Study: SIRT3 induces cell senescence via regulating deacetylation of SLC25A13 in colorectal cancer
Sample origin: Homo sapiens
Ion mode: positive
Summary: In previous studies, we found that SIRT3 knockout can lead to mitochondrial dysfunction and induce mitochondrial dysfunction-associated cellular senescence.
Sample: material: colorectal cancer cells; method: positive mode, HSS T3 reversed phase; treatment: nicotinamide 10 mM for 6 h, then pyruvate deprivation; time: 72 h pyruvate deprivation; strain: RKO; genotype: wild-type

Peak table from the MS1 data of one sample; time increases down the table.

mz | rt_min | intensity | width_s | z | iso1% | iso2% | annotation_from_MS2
296.145 | 10.37 | 6.9e6 | 6 | 2 | 30 | - |
110.522 | 10.37 | 6.4e6 | 7 | - | - | - |
266.171 | 10.38 | 2.4e7 | 5 | 1 | 14 | - |
226.179 | 10.40 | 5.4e7 | 5 | 1 | 14 | - |
244.189 | 10.40 | 4.8e7 | 5 | 1 | 15 | - | C13H26NO3+
130.049 | 10.41 | 7.0e6 | 10 | - | - | - |
438.296 | 10.46 | 4.3e7 | 51 | 1 | 22 | - | LPE O-16:1, C21H44NO6P [M+H]+
288.288 | 10.46 | 1.9e7 | 5 | 1 | 20 | - |
83.061 | 10.49 | 2.1e7 | 29 | - | - | - |
84.081 | 10.52 | 2.9e7 | 15 | - | - | - | C5H10N+
154.989 | 10.55 | 1.8e7 | 6 | 1 | 5 | - |
298.272 | 10.55 | 7.1e6 | 5 | 1 | 19 | - |
130.049 | 10.60 | 7.0e6 | 7 | - | - | - |
110.020 | 10.62 | 4.9e7 | 7 | - | - | - |
518.319 | 10.62 | 2.0e7 | 10 | 1 | 27 | 5 | LPC 16:0, C24H50NO7P [M+Na]+
296.145 | 10.62 | 1.0e7 | 7 | 2 | 31 | - |
182.984 | 10.62 | 6.4e6 | 7 | 1 | 13 | - |
302.304 | 10.68 | 2.7e8 | 5 | 1 | 19 | 2 |
84.081 | 10.68 | 2.9e7 | 10 | - | - | - | C5H10N+
258.278 | 10.73 | 2.9e7 | 5 | 1 | 18 | - |
496.337 | 10.74 | 2.6e8 | 21 | 1 | 27 | 5 | LPC 16:0, C24H50NO7P [M+H]+
318.298 | 10.74 | 1.9e7 | 5 | 1 | 18 | - |
84.081 | 10.82 | 2.9e7 | 7 | - | - | - | C5H10N+
163.038 | 10.82 | 7.0e6 | 6 | 1 | 12 | - |
300.288 | 10.85 | 2.4e7 | 5 | 1 | 19 | 2 |
282.278 | 10.85 | 1.9e7 | 13 | 1 | 20 | 2 |
111.020 | 10.85 | 1.5e7 | 32 | - | - | - |
130.049 | 10.93 | 7.0e6 | 82 | - | - | - |
304.298 | 10.94 | 2.1e8 | 5 | 1 | 22 | 2 | C21H38N [M]+
84.081 | 10.96 | 3.1e7 | 12 | - | - | - | C5H10N+
187.125 | 10.99 | 8.5e7 | 5 | 1 | 9 | 4 |
199.179 | 10.99 | 3.7e7 | 4 | 1 | 11 | - | C11H23N2O+
203.120 | 10.99 | 1.1e7 | 6 | 1 | 11 | 5 |
110.020 | 11.00 | 6.6e7 | 7 | - | - | - |
154.989 | 11.00 | 3.2e7 | 6 | 1 | 4 | - |
98.512 | 11.00 | 1.5e7 | 7 | - | - | - |
182.984 | 11.00 | 1.0e7 | 7 | 1 | 6 | - |
149.023 | 11.00 | 9.8e6 | 5 | 1 | 9 | - |
89.507 | 11.00 | 6.4e6 | 7 | - | - | - |
113.963 | 11.00 | 6.2e6 | 7 | - | - | - |
110.522 | 11.00 | 5.5e6 | 7 | - | - | - |
250.176 | 11.02 | 1.8e7 | 4 | 1 | 14 | - |
228.195 | 11.03 | 4.5e7 | 7 | 1 | 14 | 1 | C13H26NO2+
464.311 | 11.05 | 7.6e7 | 24 | 1 | 26 | 3 | C23H47NO6P+
154.989 | 11.08 | 1.6e7 | 5 | - | - | - |
330.335 | 11.09 | 7.8e7 | 5 | 1 | 22 | 2 |
524.369 | 11.12 | 8.3e6 | 25 | 1 | 32 | - |
468.306 | 11.12 | 6.5e6 | 19 | 1 | 24 | - | C22H47NO7P+
286.309 | 11.14 | 6.8e6 | 5 | 1 | 20 | - |
83.061 | 11.15 | 2.8e7 | 40 | - | - | - |
111.020 | 11.15 | 1.8e7 | 18 | - | - | - |
466.291 | 11.15 | 5.5e6 | 6 | 1 | 26 | - |
356.350 | 11.18 | 3.1e7 | 5 | 1 | 25 | 3 |
112.018 | 11.18 | 6.9e6 | 83 | - | - | - |
154.989 | 11.21 | 1.8e7 | 8 | - | - | - |
98.512 | 11.21 | 9.9e6 | 5 | - | - | - |
255.158 | 11.26 | 1.1e7 | 5 | 1 | 15 | - | C14H23O4+
332.329 | 11.27 | 8.7e7 | 4 | 1 | 25 | 3 | C23H42N [M]+
225.195 | 11.27 | 2.5e7 | 5 | 1 | 16 | - | C13H24N2O [M+H]+
544.335 | 11.27 | 2.1e7 | 12 | 1 | 31 | 5 | LPC 18:1, C26H52NO7P [M+Na]+
288.639 | 11.27 | 1.1e7 | 11 | 2 | 31 | - |
522.353 | 11.30 | 2.5e8 | 18 | 1 | 29 | 5 | LPC 18:1, C26H52NO7P [M+H]+
307.261 | 11.35 | 2.4e7 | 10 | 1 | 20 | 3 |
147.091 | 11.36 | 1.5e7 | 107 | - | - | - | C9H11N2+
297.132 | 11.36 | 1.0e7 | 5 | 1 | 17 | - | C15H21O6+
358.366 | 11.42 | 2.2e7 | 4 | 1 | 24 | 3 | C22H48NO2+
480.342 | 11.44 | 1.2e7 | 15 | 1 | 25 | 3 | C24H51NO6P+
468.306 | 11.50 | 3.6e7 | 6 | 1 | 23 | 4 | LPC 14:0, C22H46NO7P [M+H]+
500.275 | 11.51 | 1.1e7 | 4 | 1 | 27 | - | LPE 20:5, C25H42NO7P [M+H]+
510.353 | 11.53 | 7.5e6 | 33 | - | - | - |
327.006 | 11.54 | 2.3e7 | 5 | 1 | 9 | 94 |
98.984 | 11.54 | 7.0e6 | 4 | - | - | - |
331.000 | 11.54 | 6.9e6 | 5 | 1 | 10 | 10 |
83.061 | 11.56 | 3.3e7 | 53 | - | - | - |
426.259 | 11.56 | 2.4e7 | 4 | 1 | 20 | 4 |
550.384 | 11.56 | 6.5e6 | 20 | 1 | 32 | 9 | LPC 20:1, C28H56NO7P [M+H]+
431.204 | 11.56 | 6.4e6 | 4 | 1 | 21 | - | C24H31O7+
122.096 | 11.56 | 5.7e6 | 46 | - | - | - | C8H12N+
453.186 | 11.56 | 5.7e6 | 4 | 1 | 24 | - |
147.091 | 11.57 | 1.6e7 | 11 | - | - | - | C9H11N2+
376.257 | 11.60 | 1.6e8 | 4 | 1 | 22 | 3 |
398.239 | 11.60 | 9.4e7 | 5 | 1 | 21 | 3 |
421.315 | 11.60 | 7.5e7 | 5 | 1 | 25 | 3 |
393.284 | 11.60 | 6.8e7 | 5 | 1 | 24 | 3 |
773.489 | 11.60 | 1.6e7 | 4 | 1 | 54 | 14 |
490.288 | 11.62 | 1.6e7 | 6 | 1 | 23 | - | LPC 14:0, C22H46NO7P [M+Na]+
414.213 | 11.62 | 8.6e6 | 5 | - | - | - |
468.306 | 11.63 | 2.4e8 | 5 | 1 | 24 | 4 | LPC 14:0, C22H46NO7P [M+H]+
415.209 | 11.65 | 1.9e8 | 4 | 1 | 27 | 4 |
432.236 | 11.65 | 4.2e7 | 4 | 1 | 26 | 4 |
357.298 | 11.65 | 1.9e7 | 11 | 1 | 23 | - | MG 18:1, C21H40O4 [M+H]+
540.423 | 11.65 | 1.8e7 | 3 | 1 | 31 | - |
119.085 | 11.65 | 1.6e7 | 4 | 1 | 9 | - |
339.288 | 11.65 | 7.9e6 | 11 | 1 | 22 | - | C21H39O3+
281.137 | 11.65 | 5.7e6 | 4 | 1 | 18 | - | C15H21O5+
437.191 | 11.66 | 5.5e7 | 4 | 1 | 26 | 4 |
460.267 | 11.66 | 3.7e7 | 5 | 1 | 31 | 5 |
453.165 | 11.66 | 1.7e7 | 4 | 1 | 29 | - |
518.322 | 11.66 | 8.8e6 | 10 | 1 | 27 | 4 | LPC 18:3, C26H48NO7P [M+H]+
851.393 | 11.66 | 6.4e6 | 3 | 1 | 55 | - |
542.321 | 11.66 | 5.5e6 | 4 | 1 | 28 | - | LPC 20:5, C28H48NO7P [M+H]+
482.358 | 11.67 | 8.6e6 | 15 | 1 | 29 | 5 | C24H53NO6P+
215.157 | 11.70 | 2.6e7 | 4 | 1 | 13 | 5 |
336.310 | 11.72 | 9.4e6 | 10 | 1 | 20 | - |
154.989 | 11.75 | 1.1e7 | 12 | 1 | 5 | - |
452.275 | 11.76 | 1.2e8 | 5 | 1 | 24 | 4 | LPE 16:1, C21H42NO7P [M+H]+
84.081 | 11.76 | 2.7e7 | 5 | - | - | - | C5H10N+
474.257 | 11.76 | 6.0e6 | 5 | 1 | 21 | - |
147.091 | 11.78 | 1.9e7 | 14 | - | - | - | C9H11N2+
410.264 | 11.78 | 6.3e6 | 5 | 1 | 26 | - | C19H41NO6P+
494.322 | 11.85 | 3.7e8 | 7 | 1 | 27 | 4 |
124.087 | 11.85 | 6.1e6 | 37 | - | - | - | C6H10N3+
502.290 | 11.87 | 4.3e7 | 5 | 1 | 28 | 4 |
516.303 | 11.87 | 3.4e7 | 6 | 1 | 25 | 3 |
274.624 | 11.87 | 9.1e6 | 6 | 2 | 28 | - |
243.254 | 11.90 | 7.9e6 | 6 | 2 | 33 | - |
526.290 | 11.91 | 2.9e7 | 5 | 1 | 29 | 4 | LPE 22:6, C27H44NO7P [M+H]+
480.342 | 11.91 | 7.1e6 | 20 | - | - | - | C24H51NO6P+
154.989 | 11.94 | 9.8e6 | 13 | 1 | 5 | - |
84.081 | 11.97 | 3.0e7 | 58 | - | - | - | C5H10N+
520.337 | 11.99 | 2.3e7 | 6 | 1 | 29 | - | LPC 18:2, C26H50NO7P [M+H]+
478.290 | 12.00 | 3.1e7 | 6 | 1 | 26 | - |
568.337 | 12.00 | 2.5e7 | 6 | 1 | 32 | 6 | LPC 22:6, C30H50NO7P [M+H]+
568.454 | 12.00 | 1.3e7 | 4 | 1 | 31 | - |
228.195 | 12.03 | 2.2e7 | 11 | 1 | 14 | - | C13H26NO2+
226.179 | 12.03 | 2.1e7 | 10 | 1 | 13 | 2 | C13H24NO2+
508.374 | 12.03 | 8.7e6 | 20 | 1 | 29 | - |
147.091 | 12.04 | 3.2e7 | 12 | - | - | - | C9H11N2+
174.127 | 12.04 | 1.5e7 | 4 | 1 | 13 | - |
482.322 | 12.09 | 1.7e8 | 14 | 1 | 25 | 5 |
544.337 | 12.09 | 1.5e7 | 7 | 1 | 32 | 7 | LPC 20:4, C28H50NO7P [M+H]+
528.306 | 12.10 | 9.1e6 | 5 | 1 | 29 | - | LPE 22:5, C27H46NO7P [M+H]+
466.290 | 12.15 | 2.2e7 | 4 | 1 | 23 | 3 |
257.270 | 12.15 | 5.5e6 | 6 | 2 | 42 | - |
98.512 | 12.15 | 5.5e6 | 11 | - | - | - |
520.337 | 12.16 | 5.4e7 | 8 | 1 | 30 | - | LPC 18:2, C26H50NO7P [M+H]+
111.020 | 12.16 | 1.6e7 | 11 | - | - | - |
112.018 | 12.16 | 5.9e6 | 15 | - | - | - |
785.584 | 12.16 | 5.5e6 | 34 | - | - | - |
147.091 | 12.17 | 8.1e7 | 7 | - | - | - | C9H11N2+
200.200 | 12.17 | 2.1e7 | 4 | 1 | 12 | - |
732.550 | 12.19 | 5.3e7 | 40 | 1 | 44 | - |
454.290 | 12.19 | 2.7e7 | 6 | 1 | 24 | 4 | LPE 16:0, C21H44NO7P [M+H]+
734.565 | 12.19 | 2.6e7 | 33 | 1 | 48 | 13 |
718.570 | 12.19 | 1.8e7 | 41 | 1 | 46 | - | PC O-32:1, C40H80NO7P [M+H]+
730.534 | 12.19 | 1.1e7 | 34 | - | - | - | PC 32:2, C40H76NO8P [M+H]+
706.534 | 12.19 | 9.1e6 | 36 | - | - | - | PC 30:0, C38H76NO8P [M+H]+
788.603 | 12.19 | 7.9e6 | 22 | - | - | - |
424.280 | 12.19 | 6.0e6 | 6 | 1 | 21 | - |
758.565 | 12.20 | 3.2e7 | 35 | 1 | 49 | - | PC 34:2, C42H80NO8P [M+H]+
84.081 | 12.20 | 1.2e7 | 9 | - | - | - |
343.284 | 12.20 | 5.3e6 | 16 | - | - | - |
437.371 | 12.22 | 6.9e6 | 4 | 1 | 30 | - |
760.581 | 12.23 | 1.3e8 | 30 | 1 | 48 | 13 | PC 34:1, C42H82NO8P [M+H]+
369.350 | 12.23 | 6.9e7 | 22 | 1 | 29 | 5 | C27H45+
786.596 | 12.23 | 5.2e7 | 26 | 1 | 49 | - | PC 36:2, C44H84NO8P [M+H]+
784.580 | 12.23 | 1.1e7 | 34 | - | - | - |
703.571 | 12.23 | 7.8e6 | 27 | - | - | - |
744.549 | 12.23 | 7.7e6 | 18 | 1 | 49 | - |
704.519 | 12.23 | 6.6e6 | 38 | 1 | 46 | - | PC 30:1, C38H74NO8P [M+H]+
744.585 | 12.23 | 6.2e6 | 25 | 1 | 48 | - |
768.548 | 12.23 | 6.1e6 | 20 | 1 | 48 | 18 |
718.534 | 12.23 | 5.3e6 | 20 | 1 | 47 | - |
147.091 | 12.25 | 9.4e7 | 4 | - | - | - | C9H11N2+
508.337 | 12.25 | 2.6e7 | 16 | 1 | 28 | - |
570.352 | 12.25 | 1.2e7 | 8 | 1 | 36 | 7 | LPC 22:5, C30H52NO7P [M+H]+
746.564 | 12.25 | 8.0e6 | 36 | - | - | - |
504.306 | 12.26 | 2.1e7 | 5 | 1 | 24 | 4 |
147.091 | 12.30 | 1.1e8 | 12 | 1 | 10 | - | C9H11N2+
228.195 | 12.30 | 5.6e7 | 5 | 1 | 14 | - | C13H26NO2+
244.189 | 12.30 | 3.2e7 | 5 | 1 | 14 | - | C13H26NO3+
226.179 | 12.30 | 2.9e7 | 5 | 1 | 14 | - | C13H24NO2+
148.086 | 12.30 | 1.2e7 | 22 | - | - | - |
108.081 | 12.30 | 8.7e6 | 20 | - | - | - | C7H10N+
111.020 | 12.30 | 8.6e6 | 5 | - | - | - |
209.153 | 12.30 | 6.2e6 | 5 | 1 | 13 | - |
198.184 | 12.30 | 5.7e6 | 5 | 1 | 14 | - |
334.309 | 12.32 | 2.5e7 | 10 | 1 | 25 | 3 | C22H40NO+
136.111 | 12.32 | 8.4e6 | 20 | - | - | - | C9H14N+
214.215 | 12.35 | 6.4e6 | 3 | - | - | - |
454.290 | 12.38 | 9.1e7 | 7 | 1 | 24 | 4 | LPE 16:0, C21H44NO7P [M+H]+
480.306 | 12.40 | 3.3e7 | 7 | 1 | 27 | - | LPE 18:1, C23H46NO7P [M+H]+
399.248 | 12.42 | 1.7e7 | 4 | 1 | 22 | - | C18H39O7P [M+H]+
391.282 | 12.42 | 1.6e7 | 5 | 1 | 27 | 4 |
421.230 | 12.42 | 1.0e7 | 4 | 1 | 20 | - | C18H39NaO7P+
84.081 | 12.43 | 6.1e6 | 5 | - | - | - |
279.158 | 12.49 | 1.1e8 | 3 | 1 | 19 | 1 |
149.023 | 12.49 | 1.0e8 | 3 | 1 | 8 | - |
190.049 | 12.49 | 1.2e7 | 3 | - | - | - |
344.260 | 12.49 | 1.0e7 | 30 | 1 | 20 | 5 | C19H38NO2S+
205.085 | 12.49 | 8.5e6 | 4 | 1 | 15 | - |
782.563 | 12.54 | 5.5e7 | 6 | 1 | 46 | - | C42H82NNaO8P+
808.578 | 12.54 | 2.2e7 | 6 | 1 | 49 | 17 |
754.532 | 12.54 | 1.9e7 | 6 | 1 | 43 | - |
780.547 | 12.54 | 1.4e7 | 6 | 1 | 47 | - | C42H80NNaO8P+
496.337 | 12.54 | 1.2e7 | 10 | 1 | 29 | 6 | LPC 16:0, C24H50NO7P [M+H]+
756.547 | 12.54 | 1.1e7 | 6 | 1 | 42 | - |
518.319 | 12.54 | 9.6e6 | 5 | 1 | 28 | - | C24H50NNaO7P+
740.552 | 12.54 | 7.6e6 | 6 | 1 | 47 | - |
806.564 | 12.54 | 5.9e6 | 7 | 1 | 46 | - |
226.158 | 12.58 | 1.4e8 | 4 | 1 | 17 | 1 | C16H20N+
83.061 | 12.58 | 8.4e6 | 5 | - | - | - |
150.127 | 12.58 | 5.4e6 | 41 | - | - | - | C10H16N+
136.111 | 12.60 | 8.2e6 | 20 | - | - | - | C9H14N+
298.272 | 12.60 | 5.5e6 | 5 | 1 | 21 | - |
147.091 | 12.61 | 8.6e7 | 13 | - | - | - | C9H11N2+
270.278 | 12.64 | 1.8e7 | 6 | 1 | 18 | 2 | C17H36NO+
154.989 | 12.67 | 1.4e7 | 3 | 1 | 6 | 2 |
110.020 | 12.69 | 1.0e8 | 5 | 1 | 0 | 2 |
98.512 | 12.69 | 1.4e7 | 5 | - | - | - |
205.016 | 12.69 | 1.1e7 | 5 | 1 | 6 | - |
105.042 | 12.69 | 9.7e6 | 7 | 1 | 5 | - |
89.507 | 12.69 | 8.9e6 | 5 | - | - | - |
110.522 | 12.69 | 8.5e6 | 5 | - | - | - |
109.022 | 12.69 | 6.3e6 | 5 | 1 | 12 | 86 |
154.989 | 12.70 | 1.5e7 | 4 | 1 | 5 | 2 |
182.984 | 12.70 | 1.5e7 | 5 | 1 | 5 | 7 |
147.091 | 12.73 | 8.1e7 | 5 | - | - | - | C9H11N2+
298.309 | 12.73 | 1.9e7 | 7 | 1 | 21 | 2 | C19H40NO+
108.081 | 12.76 | 9.5e6 | 22 | - | - | - | C7H10N+
147.091 | 12.83 | 9.3e7 | 6 | - | - | - | C9H11N2+
303.230 | 12.83 | 1.2e7 | 4 | 1 | 22 | - |
136.111 | 12.83 | 8.6e6 | 6 | - | - | - | C9H14N+
148.086 | 12.83 | 8.5e6 | 7 | - | - | - |
326.340 | 12.83 | 5.4e6 | 8 | 1 | 25 | - | C21H44NO+
284.293 | 12.87 | 1.3e7 | 11 | 1 | 20 | 1 | C18H38NO+
148.086 | 12.90 | 8.4e6 | 5 | - | - | - |
439.301 | 12.94 | 6.8e6 | 4 | 1 | 23 | - |
256.262 | 12.95 | 1.6e7 | 15 | 1 | 17 | - |
108.081 | 12.95 | 1.0e7 | 23 | - | - | - | C7H10N+
280.262 | 12.95 | 5.7e6 | 5 | 1 | 21 | - |
150.127 | 12.95 | 5.5e6 | 26 | 1 | 12 | - | C10H16N+
147.091 | 13.00 | 9.0e7 | 21 | - | - | - | C9H11N2+
310.309 | 13.00 | 6.2e7 | 6 | 1 | 21 | 2 |
122.096 | 13.00 | 2.6e7 | 74 | - | - | - | C8H12N+
336.324 | 13.00 | 1.4e7 | 5 | 1 | 23 | 2 |
136.111 | 13.00 | 8.8e6 | 18 | - | - | - | C9H14N+
372.291 | 13.00 | 7.2e6 | 60 | 1 | 25 | 5 | C21H42NO2S+
329.246 | 13.00 | 7.2e6 | 5 | 1 | 27 | - | C22H33O2+
124.087 | 13.11 | 2.0e8 | 4 | 1 | 7 | - |
305.246 | 13.17 | 1.7e7 | 4 | 1 | 26 | - |
366.371 | 13.17 | 6.6e6 | 14 | 1 | 25 | 4 |
338.340 | 13.19 | 5.4e8 | 9 | 1 | 24 | 3 | FA 22:1 amide, C22H43NO [M+H]+
782.562 | 13.19 | 3.8e7 | 8 | 1 | 46 | 13 | C42H82NNaO8P+
808.578 | 13.19 | 1.6e7 | 8 | 1 | 49 | - |
754.531 | 13.19 | 1.1e7 | 8 | 1 | 51 | - |
780.547 | 13.19 | 7.8e6 | 8 | 1 | 54 | - | C42H80NO8P [M+Na]+
756.547 | 13.19 | 7.5e6 | 8 | - | - | - |
336.324 | 13.23 | 1.0e8 | 6 | 1 | 24 | 4 |
326.304 | 13.25 | 1.1e7 | 6 | 1 | 18 | - |
144.981 | 13.25 | 7.9e6 | 7 | 1 | 5 | 45 |
481.311 | 13.26 | 1.4e7 | 5 | 1 | 26 | 4 |
105.042 | 13.26 | 5.6e6 | 9 | 1 | 4 | - |
147.091 | 13.30 | 9.1e7 | 8 | - | - | - |
282.220 | 13.30 | 7.8e6 | 4 | 1 | 20 | - |
783.566 | 13.36 | 1.9e7 | 5 | - | - | - |
754.531 | 13.36 | 1.2e7 | 5 | 1 | 44 | - |
148.086 | 13.37 | 9.8e6 | 8 | - | - | - |
83.061 | 13.37 | 5.6e6 | 7 | - | - | - |
256.262 | 13.40 | 2.6e7 | 5 | 1 | 17 | 1 |
147.091 | 13.44 | 1.0e8 | 8 | - | - | - |
282.220 | 13.44 | 3.9e7 | 4 | 1 | 22 | - |
144.981 | 13.44 | 7.6e6 | 10 | - | - | - |
108.081 | 13.45 | 7.8e6 | 19 | - | - | - |
184.985 | 13.47 | 1.8e8 | 3 | - | - | - |
118.086 | 13.47 | 1.3e7 | 3 | - | - | - |
224.127 | 13.47 | 1.2e7 | 5 | - | - | - | C12H18NO3+
502.288 | 13.47 | 7.4e6 | 4 | - | - | - |
111.020 | 13.48 | 3.9e8 | 4 | - | - | - |
139.987 | 13.48 | 2.2e8 | 3 | - | - | - |
480.306 | 13.48 | 1.6e8 | 4 | 1 | 26 | 3 | LPE 18:1, C23H46NO7P [M+H]+
112.018 | 13.48 | 1.6e8 | 4 | - | - | - |
131.533 | 13.48 | 8.6e7 | 3 | - | - | - |
181.014 | 13.48 | 8.5e7 | 3 | - | - | - |
141.983 | 13.48 | 8.4e7 | 3 | - | - | - |
109.521 | 13.48 | 7.6e7 | 3 | - | - | - |
207.017 | 13.48 | 3.5e7 | 4 | 1 | 7 | 40 |
111.522 | 13.48 | 3.2e7 | 3 | - | - | - |
90.507 | 13.48 | 3.1e7 | 3 | - | - | - |
167.012 | 13.48 | 2.3e7 | 3 | - | - | - |
113.016 | 13.48 | 2.3e7 | 3 | - | - | - |
289.129 | 13.48 | 2.2e7 | 3 | 2 | 28 | - |
122.547 | 13.48 | 2.1e7 | 3 | - | - | - |
454.290 | 13.48 | 1.8e7 | 4 | 1 | 20 | - | LPE 16:0, C21H44NO7P [M+H]+
223.987 | 13.48 | 1.8e7 | 3 | - | - | - |
466.327 | 13.48 | 1.5e7 | 5 | 1 | 34 | - | C23H48NO6P [M+H]+
89.507 | 13.48 | 1.4e7 | 3 | - | - | - |
496.337 | 13.48 | 1.4e7 | 4 | 1 | 26 | - | LPC 16:0, C24H50NO7P [M+H]+
112.519 | 13.48 | 1.4e7 | 3 | - | - | - |
90.526 | 13.48 | 1.3e7 | 3 | - | - | - |
91.505 | 13.48 | 1.2e7 | 3 | - | - | - |
111.519 | 13.48 | 1.1e7 | 4 | - | - | - |
280.143 | 13.48 | 1.1e7 | 3 | 2 | 23 | - |
132.035 | 13.48 | 1.0e7 | 3 | - | - | - |
109.022 | 13.48 | 1.0e7 | 3 | - | - | - |
99.512 | 13.48 | 9.2e6 | 4 | - | - | - |
290.127 | 13.48 | 9.0e6 | 3 | - | - | - |
81.521 | 13.48 | 8.6e6 | 3 | - | - | - |
89.008 | 13.48 | 8.5e6 | 3 | - | - | - |
94.045 | 13.48 | 7.5e6 | 3 | - | - | - |
287.631 | 13.48 | 7.4e6 | 3 | 1 | 33 | 85 |
268.616 | 13.48 | 7.1e6 | 3 | 2 | 20 | - |
110.023 | 13.48 | 6.6e6 | 3 | - | - | - |
99.531 | 13.48 | 6.0e6 | 3 | - | - | - |
114.016 | 13.48 | 5.6e6 | 3 | - | - | - |
536.225 | 13.48 | 5.6e6 | 3 | - | - | - |
267.118 | 13.48 | 5.3e6 | 3 | - | - | - |
438.296 | 13.50 | 3.7e7 | 5 | 1 | 23 | 4 | LPE O-16:1, C21H44NO6P [M+H]+
156.990 | 13.50 | 3.2e7 | 6 | 1 | 4 | 40 |
120.025 | 13.50 | 2.2e7 | 3 | - | - | - |
84.081 | 13.50 | 2.1e7 | 4 | - | - | - |
205.016 | 13.50 | 1.8e7 | 7 | 1 | 7 | - |
267.616 | 13.50 | 1.3e7 | 7 | 2 | 20 | - |
153.993 | 13.50 | 1.2e7 | 7 | 1 | 7 | - |
288.129 | 13.50 | 9.5e6 | 6 | 2 | 26 | - |
139.017 | 13.50 | 9.1e6 | 4 | - | - | - |
121.023 | 13.50 | 7.6e6 | 4 | - | - | - |
195.993 | 13.50 | 6.9e6 | 14 | - | - | - |
130.521 | 13.50 | 6.9e6 | 8 | - | - | - |
83.061 | 13.51 | 3.0e7 | 13 | - | - | - |
165.982 | 13.51 | 9.7e6 | 13 | - | - | - |
138.995 | 13.52 | 1.3e7 | 15 | 1 | 6 | - |
130.533 | 13.52 | 7.8e6 | 14 | - | - | - |
224.011 | 13.52 | 5.3e6 | 15 | - | - | - |
154.989 | 13.54 | 1.5e8 | 4 | - | - | - |
89.507 | 13.54 | 2.9e7 | 15 | - | - | - |
109.022 | 13.57 | 2.2e7 | 15 | 1 | 10 | - |
141.958 | 13.57 | 7.8e6 | 16 | - | - | - |
110.020 | 13.58 | 3.2e8 | 15 | - | - | - |
154.989 | 13.58 | 1.7e8 | 6 | 1 | 4 | - |
182.984 | 13.58 | 6.9e7 | 15 | 1 | 5 | 1 |
98.512 | 13.58 | 6.3e7 | 11 | - | - | - |
110.522 | 13.58 | 2.6e7 | 15 | - | - | - |
196.016 | 13.58 | 1.9e7 | 14 | 1 | 5 | - |
113.963 | 13.59 | 3.1e7 | 19 | 1 | 2 | - |
152.994 | 13.59 | 1.2e7 | 15 | 1 | 6 | 11 |
84.081 | 13.61 | 1.6e7 | 22 | - | - | - | C5H10N+
83.061 | 13.69 | 2.6e7 | 5 | - | - | - |
83.061 | 13.77 | 2.2e7 | 6 | - | - | - |
282.909 | 13.83 | 1.8e7 | 9 | - | - | - |
169.976 | 13.93 | 1.4e7 | 47 | - | - | - |
83.061 | 13.96 | 1.9e7 | 14 | - | - | - |
113.963 | 14.01 | 1.8e7 | 48 | - | - | - |
98.512 | 14.04 | 1.8e7 | 5 | - | - | - |
171.992 | 14.04 | 1.4e7 | 43 | - | - | - |
199.987 | 14.07 | 1.4e7 | 44 | - | - | - |
84.081 | 14.13 | 2.0e7 | 18 | - | - | - | C5H10N+
84.081 | 14.37 | 2.8e7 | 4 | - | - | - |
84.081 | 14.47 | 2.9e7 | 4 | - | - | - |
84.081 | 14.67 | 3.4e7 | 14 | - | - | - |
